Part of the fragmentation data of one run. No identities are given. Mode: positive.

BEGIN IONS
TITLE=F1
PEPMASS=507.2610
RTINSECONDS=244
144.0805 198
154.0648 99
166.0844 243
167.0899 95
171.0906 527
180.1005 999
181.1036 84
203.0807 288
217.0958 103
235.1231 272
248.1295 69
249.1352 76
303.1695 220
308.1499 108
309.1589 178
365.1490 80
382.1765 499
383.1772 92
END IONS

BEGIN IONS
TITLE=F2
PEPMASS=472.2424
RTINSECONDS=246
124.0754 56
168.0648 78
180.1014 999
181.1046 107
183.1033 102
303.1704 94
347.1594 167
END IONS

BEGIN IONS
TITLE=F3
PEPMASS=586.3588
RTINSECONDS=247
120.0793 68
183.1482 164
211.1441 248
217.1331 122
229.1537 653
230.1582 74
245.1278 67
343.1650 999
344.1679 91
358.2111 69
376.2238 93
464.2128 51
473.2715 42
586.3595 95
END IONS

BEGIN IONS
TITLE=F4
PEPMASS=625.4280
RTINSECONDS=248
477.9887 49
540.0063 121
541.0079 46
622.0291 999
623.0316 327
END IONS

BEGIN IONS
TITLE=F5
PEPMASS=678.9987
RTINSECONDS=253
110.0724 235
120.0788 186
129.1008 244
136.0766 506
156.0777 194
159.0891 424
173.1292 909
174.1329 178
229.1546 169
237.1250 513
251.1032 488
260.1387 207
283.1446 198
316.1495 677
451.2180 225
463.2666 999
464.2706 172
622.0294 347
END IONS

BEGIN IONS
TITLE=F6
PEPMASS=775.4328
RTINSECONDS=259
169.1325 222
197.1266 241
199.1067 232
227.1028 599
229.1187 280
229.1510 162
296.1971 579
327.2323 207
341.2484 999
342.2509 279
344.1815 913
345.1844 193
359.2548 689
395.2632 287
525.2959 202
583.3223 476
606.3651 210
624.3752 385
END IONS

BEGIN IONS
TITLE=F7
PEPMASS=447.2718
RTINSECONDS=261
119.0874 136
134.0724 79
140.0663 85
147.1191 68
149.0942 79
163.9580 59
169.0997 67
199.1440 70
201.1615 73
213.1604 85
253.1928 75
267.2018 60
325.1104 62
395.2865 71
413.3024 72
445.2573 65
445.2860 92
447.2736 999
END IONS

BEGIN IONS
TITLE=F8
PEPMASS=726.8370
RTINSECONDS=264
120.0766 356
136.0759 545
159.0903 384
173.1270 999
201.1230 468
233.1511 374
237.1232 207
251.1026 448
274.1182 282
283.1416 190
284.1550 193
292.1308 207
316.1506 822
359.2036 362
451.2189 411
479.2135 295
524.2715 205
566.2303 202
END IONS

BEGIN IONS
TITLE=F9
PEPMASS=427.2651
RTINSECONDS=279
105.0682 219
143.0859 154
159.1147 249
177.0914 150
180.0976 149
187.1470 149
193.1220 207
213.1633 201
245.1497 131
247.1707 202
301.2144 177
353.2519 213
354.2462 150
355.2623 475
356.2812 160
371.2563 193
372.2661 145
427.2650 999
END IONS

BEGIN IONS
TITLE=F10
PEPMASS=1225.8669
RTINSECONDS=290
313.2105 40
355.2622 839
356.2657 174
373.2740 999
374.2745 200
391.2871 95
392.2885 54
421.1618 54
431.2777 110
END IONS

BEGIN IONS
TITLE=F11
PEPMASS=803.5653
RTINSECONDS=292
129.1019 50
279.2277 58
319.2239 49
341.2467 999
342.2492 174
353.2431 65
355.2627 86
359.1872 41
359.2585 324
360.2598 44
373.2713 62
377.2674 59
END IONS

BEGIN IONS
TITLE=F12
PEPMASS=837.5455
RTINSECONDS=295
129.1059 114
136.0748 41
137.0802 48
185.1270 50
262.1257 44
429.2616 999
430.2664 266
431.2719 78
723.8612 43
END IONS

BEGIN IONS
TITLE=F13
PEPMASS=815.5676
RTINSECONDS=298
159.1166 42
337.2524 155
355.2629 999
356.2662 191
373.2729 788
374.2763 141
391.2831 224
392.2868 43
END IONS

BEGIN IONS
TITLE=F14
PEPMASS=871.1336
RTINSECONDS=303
105.0648 151
129.0642 126
129.1028 314
136.0741 164
155.1177 160
183.1504 110
215.1374 167
216.0968 999
217.1021 280
226.1200 114
239.1143 139
294.1496 110
329.1807 798
330.1852 358
400.1976 118
442.2634 211
465.2532 130
631.3014 117
END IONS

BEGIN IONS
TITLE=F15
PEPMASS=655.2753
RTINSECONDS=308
86.0969 62
98.0958 58
110.0687 66
167.0710 58
173.1337 56
214.1181 56
263.0864 55
295.0285 61
309.0902 57
407.0278 60
468.2035 59
482.2749 65
494.7831 68
573.8970 67
582.2563 55
639.3263 60
644.7756 70
655.2780 999
END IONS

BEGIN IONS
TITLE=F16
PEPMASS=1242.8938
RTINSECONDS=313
355.2641 456
356.2667 169
373.2741 999
374.2749 268
391.2839 136
426.3210 824
427.3235 221
431.2755 256
799.5699 59
817.5821 406
818.5822 228
819.5899 54
834.6007 43
839.5634 123
END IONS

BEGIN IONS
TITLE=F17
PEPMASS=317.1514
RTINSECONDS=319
96.0835 90
105.0316 67
106.0654 70
121.0906 173
150.0664 56
168.0370 63
180.1019 999
181.1076 131
204.0343 249
204.0860 79
206.0460 164
218.0659 101
222.0409 192
223.0465 71
240.0539 372
241.0554 116
243.0754 80
258.0626 438
END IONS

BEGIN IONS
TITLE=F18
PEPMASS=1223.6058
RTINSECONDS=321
186.0801 87
202.0872 77
204.0872 124
212.1057 87
287.1311 95
313.1531 142
508.2106 218
510.2088 94
617.3312 237
618.3295 101
631.2775 374
633.2943 999
634.2941 123
639.3083 84
647.2704 106
796.7857 79
1059.3536 77
1089.8790 77
END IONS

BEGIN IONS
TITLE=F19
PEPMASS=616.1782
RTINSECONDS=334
119.0884 16
139.0885 17
175.0806 18
200.1588 16
221.1071 16
269.0658 16
346.9852 17
375.1947 16
498.1771 25
499.1568 19
527.2042 18
554.9918 17
555.1635 37
557.1652 355
558.1676 125
559.1862 35
614.1832 97
616.1749 999
END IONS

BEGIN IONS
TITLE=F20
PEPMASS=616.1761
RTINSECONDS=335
328.0878 20
498.1526 37
523.2881 15
543.1575 15
555.1643 15
557.1648 367
558.1662 89
614.1822 39
616.1754 999
END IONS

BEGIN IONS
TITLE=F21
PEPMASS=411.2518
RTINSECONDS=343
98.0650 31
109.1008 25
135.0793 33
146.1097 26
149.1342 33
155.0849 26
210.1929 28
227.1768 54
250.1652 42
320.2529 25
327.2618 25
337.0894 25
355.1717 31
356.2723 46
357.2756 30
366.0007 25
409.1649 33
411.2509 999
END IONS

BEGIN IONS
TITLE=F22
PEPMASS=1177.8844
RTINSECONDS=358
339.2682 71
357.2790 999
358.2822 312
375.2893 200
376.2926 50
785.5916 173
786.5950 85
END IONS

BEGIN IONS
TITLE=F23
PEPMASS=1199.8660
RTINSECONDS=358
413.2661 47
415.2816 999
416.2849 245
433.2923 246
434.2960 57
807.5735 189
808.5764 92
END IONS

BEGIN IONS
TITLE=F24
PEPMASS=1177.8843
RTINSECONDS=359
339.2686 58
357.2785 999
358.2822 245
375.2893 142
785.5915 99
786.5949 49
END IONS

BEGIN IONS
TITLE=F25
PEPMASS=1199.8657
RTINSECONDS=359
413.2667 177
414.2694 50
415.2816 999
416.2854 258
433.2928 272
434.2959 67
807.5736 138
808.5767 78
END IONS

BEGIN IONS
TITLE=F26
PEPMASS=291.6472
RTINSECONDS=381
104.1061 634
125.0000 288
131.0014 115
136.9307 189
149.0108 115
162.9455 374
166.0625 121
167.0217 145
172.9517 94
180.9569 315
184.0728 999
190.9622 489
192.9540 112
198.9659 100
210.9689 163
216.9778 752
228.9774 168
258.0412 78
END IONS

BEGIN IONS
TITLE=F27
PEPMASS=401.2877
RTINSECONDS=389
115.9642 23
296.2957 460
297.2978 141
329.1993 21
401.2864 999
END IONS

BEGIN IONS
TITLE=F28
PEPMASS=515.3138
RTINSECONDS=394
104.1069 288
146.9816 158
184.0730 94
216.9790 51
313.2736 309
459.2474 999
460.2545 46
478.3292 80
END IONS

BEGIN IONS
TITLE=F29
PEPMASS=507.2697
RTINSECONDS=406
119.0842 41
124.9993 65
176.9922 215
184.0743 405
195.0035 999
269.0400 135
313.2715 702
314.2798 161
315.2800 44
353.2646 66
365.3062 52
415.2278 97
416.2241 42
433.2364 103
447.2220 62
489.2600 78
507.2696 447
END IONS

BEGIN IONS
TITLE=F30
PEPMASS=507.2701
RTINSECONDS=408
118.9210 47
176.9917 399
184.0726 300
195.0022 999
221.1401 51
237.1852 53
269.0404 96
302.8642 45
313.2727 868
314.2827 67
337.2692 56
338.2785 55
339.2859 61
415.2257 210
416.2266 54
433.2669 56
489.2515 70
507.2639 593
END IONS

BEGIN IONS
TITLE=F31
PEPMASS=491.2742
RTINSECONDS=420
105.0701 120
133.0656 69
155.0118 68
176.9914 807
177.0279 107
195.0029 895
228.9799 97
251.0303 999
252.0355 136
270.1933 70
337.2733 88
342.8679 70
364.2812 78
399.2274 324
400.2324 96
417.2379 136
489.3776 86
491.2773 965
END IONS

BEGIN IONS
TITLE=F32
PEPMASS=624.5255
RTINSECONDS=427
323.2556 86
477.9898 58
540.0063 115
558.0177 43
622.0283 999
END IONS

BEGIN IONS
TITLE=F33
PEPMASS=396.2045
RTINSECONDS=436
170.9955 304
173.0115 443
174.9925 248
177.0044 356
185.0144 377
187.0235 297
189.0048 494
201.0425 233
203.0313 341
215.0592 999
217.0520 592
229.0728 262
243.0567 239
284.0907 841
285.0977 237
286.0887 286
371.1878 872
373.2314 223
END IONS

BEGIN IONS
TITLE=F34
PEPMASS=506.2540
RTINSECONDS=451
103.0519 42
105.0704 999
106.0739 57
111.0421 47
119.0507 178
121.0643 110
129.0504 51
249.1105 427
250.1147 46
END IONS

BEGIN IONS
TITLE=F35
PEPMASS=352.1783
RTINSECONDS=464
140.9828 347
158.9921 220
161.0087 241
163.0060 152
167.0383 161
170.9940 235
174.9890 506
176.9859 228
181.0526 274
185.0093 475
187.0082 193
189.0043 999
191.0010 233
199.0217 248
203.0235 215
205.0173 204
311.1851 174
328.1632 177
END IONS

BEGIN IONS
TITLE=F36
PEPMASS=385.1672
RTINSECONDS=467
140.9839 999
142.9790 384
149.0092 273
153.9922 455
154.9999 366
155.9840 304
157.0143 365
158.9966 352
161.0096 326
167.0001 720
168.9790 392
170.9946 288
173.0067 340
174.9902 569
185.0113 284
189.0063 720
191.0077 458
209.0108 563
END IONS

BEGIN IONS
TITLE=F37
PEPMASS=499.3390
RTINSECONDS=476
98.9801 50
105.0669 16
137.1315 24
155.0068 43
161.1313 22
171.1199 16
173.0253 16
174.9867 16
177.0886 24
184.0733 41
209.0586 19
308.9591 24
339.1694 21
481.3229 48
481.3587 25
482.3489 20
497.3267 19
499.3396 999
END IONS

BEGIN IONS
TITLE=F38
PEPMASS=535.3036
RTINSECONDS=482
97.1000 72
137.0014 55
170.1853 52
184.8863 62
189.0043 79
190.9624 55
191.0567 60
214.9566 60
222.9413 52
223.2107 54
252.1635 56
315.0876 57
315.1918 55
323.1601 55
385.7854 55
396.1732 64
431.2429 52
535.3046 999
END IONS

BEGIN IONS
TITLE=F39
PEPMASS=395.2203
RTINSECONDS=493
130.9993 295
148.9613 214
149.0112 225
157.0180 194
158.9937 192
170.9951 213
173.0081 340
174.9899 999
176.9853 363
177.0051 346
181.0507 200
185.0101 311
187.0234 223
189.0057 842
191.0019 236
203.0187 233
213.0441 180
367.1976 222
END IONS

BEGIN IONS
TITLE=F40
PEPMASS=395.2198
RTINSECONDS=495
116.9799 250
142.9987 170
148.9629 195
149.0083 228
156.9815 208
158.9954 227
167.0351 185
170.9954 319
173.0091 199
174.9897 936
177.0030 438
181.0521 193
185.0119 191
189.0056 999
191.0026 245
191.0212 175
199.0234 188
203.0214 328
END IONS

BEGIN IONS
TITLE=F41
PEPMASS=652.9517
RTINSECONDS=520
99.0319 64
100.0303 75
175.0264 66
181.1239 77
198.0081 68
241.0603 83
244.0510 77
329.1006 151
353.0097 68
385.1731 80
387.2470 62
409.0645 547
485.1018 99
541.1546 612
542.1655 100
597.2217 999
598.2291 316
599.2189 132
END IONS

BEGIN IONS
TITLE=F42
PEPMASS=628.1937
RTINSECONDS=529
223.0633 534
224.0657 247
225.0435 376
266.9953 170
281.0535 139
285.0093 479
299.0627 636
300.0641 207
301.0576 167
341.0202 176
355.0681 999
356.0721 393
357.0666 170
359.0345 345
360.0276 195
371.1041 238
373.0811 151
429.0887 168
END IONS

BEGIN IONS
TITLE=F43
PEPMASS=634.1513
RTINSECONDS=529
123.0410 91
137.0654 95
184.8853 97
208.0791 90
225.0428 121
233.0594 87
241.8785 86
286.0069 135
287.0089 98
307.9245 91
337.1475 81
341.0205 95
359.0695 138
360.0346 119
374.0866 144
376.0836 92
408.9990 91
634.1517 999
END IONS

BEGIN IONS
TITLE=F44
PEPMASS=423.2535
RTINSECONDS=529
116.9842 209
131.0004 225
145.0135 188
158.9989 175
160.9885 176
170.9947 269
173.0095 355
174.9903 734
176.9858 214
177.0064 325
181.0543 210
185.0114 249
189.0047 999
191.0031 290
191.0203 348
199.0277 257
203.0213 308
395.2265 235
END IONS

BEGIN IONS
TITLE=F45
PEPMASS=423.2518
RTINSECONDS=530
131.0013 146
148.9619 248
150.9590 147
170.9943 204
171.0303 144
173.0120 291
174.9903 448
177.0053 299
181.0536 137
185.0099 135
185.0447 134
187.0234 158
189.0063 999
191.0001 382
203.0209 202
359.2053 124
377.2231 200
395.2277 128
END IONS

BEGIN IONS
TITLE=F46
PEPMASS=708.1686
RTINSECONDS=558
140.0666 95
158.9670 196
184.8840 97
191.0238 93
212.0225 128
225.0746 90
227.0504 115
228.0630 112
235.9584 100
243.9058 104
284.8225 90
287.0089 134
291.2387 98
301.1792 90
302.0653 133
361.0224 111
388.0372 135
708.1733 999
END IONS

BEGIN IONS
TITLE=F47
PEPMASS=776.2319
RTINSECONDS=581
167.0565 114
223.0656 181
225.0483 169
266.9991 96
281.0479 155
285.0135 232
297.0818 120
299.0605 465
300.0604 158
355.0689 999
356.0699 251
357.0691 110
359.0274 447
360.0249 98
371.1006 305
373.0823 149
429.0860 200
430.0917 108
END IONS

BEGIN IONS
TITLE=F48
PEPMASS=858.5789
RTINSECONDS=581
99.0812 43
255.1632 39
291.9216 36
337.1114 37
342.8380 44
359.1980 38
389.2471 73
417.2480 53
447.2912 43
505.3446 62
533.3348 44
563.3791 69
591.3763 80
621.4067 61
764.4960 39
765.4960 74
795.5331 54
858.5734 999
END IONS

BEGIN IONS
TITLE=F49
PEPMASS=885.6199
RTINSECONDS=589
117.0894 752
175.1325 563
200.1207 613
233.1776 799
341.1892 721
389.2516 602
447.2901 706
475.2942 883
505.3397 567
533.3289 999
563.3885 853
591.3658 752
621.4180 640
650.4125 567
707.4477 637
737.5137 609
765.4946 906
885.6260 629
END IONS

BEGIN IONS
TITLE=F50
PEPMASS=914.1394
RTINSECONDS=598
117.0935 673
157.1204 390
166.1291 425
215.1585 595
233.1728 547
331.2088 377
447.2951 999
505.3292 401
533.3311 514
591.3782 380
619.3962 358
622.4241 436
649.4261 641
679.4754 382
680.4898 372
707.4565 428
765.4886 369
853.5841 382
END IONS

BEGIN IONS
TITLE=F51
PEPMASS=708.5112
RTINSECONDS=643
115.0788 60
254.8311 60
439.2071 183
440.1989 87
479.0308 69
495.2646 932
496.2659 377
551.3278 832
552.3397 304
607.3936 999
608.3920 417
609.3939 103
663.4549 624
664.4549 211
665.4628 121
706.1581 72
706.4835 237
706.8179 172
END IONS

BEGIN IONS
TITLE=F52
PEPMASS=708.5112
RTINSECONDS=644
439.2008 144
440.2044 50
495.2654 810
496.2743 338
497.2768 45
551.3278 820
552.3296 378
553.3328 57
607.3911 999
608.3928 424
609.3891 100
663.4537 690
664.4611 278
665.4554 46
706.4837 69
END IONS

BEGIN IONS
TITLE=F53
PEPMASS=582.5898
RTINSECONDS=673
133.9774 55
184.8845 98
184.9726 63
238.1032 57
253.1078 55
281.2997 156
282.2796 999
283.2818 313
299.3041 489
336.9654 54
380.0584 61
381.1970 63
END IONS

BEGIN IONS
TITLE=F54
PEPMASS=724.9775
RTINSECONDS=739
582.0193 65
602.0233 41
681.9528 123
683.9520 176
685.9588 49
701.9605 999
702.9639 104
703.9590 459
704.9616 82
711.9562 163
713.9581 69
724.9791 45
END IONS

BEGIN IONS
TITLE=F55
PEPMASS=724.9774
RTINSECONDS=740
582.0132 88
602.0187 53
663.9473 42
681.9608 109
683.9464 244
685.9575 44
701.9617 999
702.9614 138
703.9590 359
704.9672 66
711.9561 123
713.9581 57
724.9758 48
END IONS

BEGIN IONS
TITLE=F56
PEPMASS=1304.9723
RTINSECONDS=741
683.9479 205
685.9545 75
701.9604 999
702.9648 162
703.9584 429
704.9621 62
711.9601 102
713.9528 42
1304.9667 203
END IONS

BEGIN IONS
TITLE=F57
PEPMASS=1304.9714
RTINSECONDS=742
683.9532 142
685.9503 94
701.9619 999
702.9656 109
703.9625 338
711.9568 99
1304.9701 148
END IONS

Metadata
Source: Mus musculus
Acquired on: impact
Study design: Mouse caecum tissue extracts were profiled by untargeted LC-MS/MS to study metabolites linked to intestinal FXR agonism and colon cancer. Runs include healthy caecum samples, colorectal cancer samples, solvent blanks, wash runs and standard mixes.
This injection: method: C18 RP-UHPLC, Bruker Maxis Impact, positive ESI; health: healthy; extract: methanol-water (1:1); material: caecum tissue
Dataset: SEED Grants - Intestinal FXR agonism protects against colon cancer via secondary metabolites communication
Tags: SEED Grants, Mouse, GNPS, Metabolomics
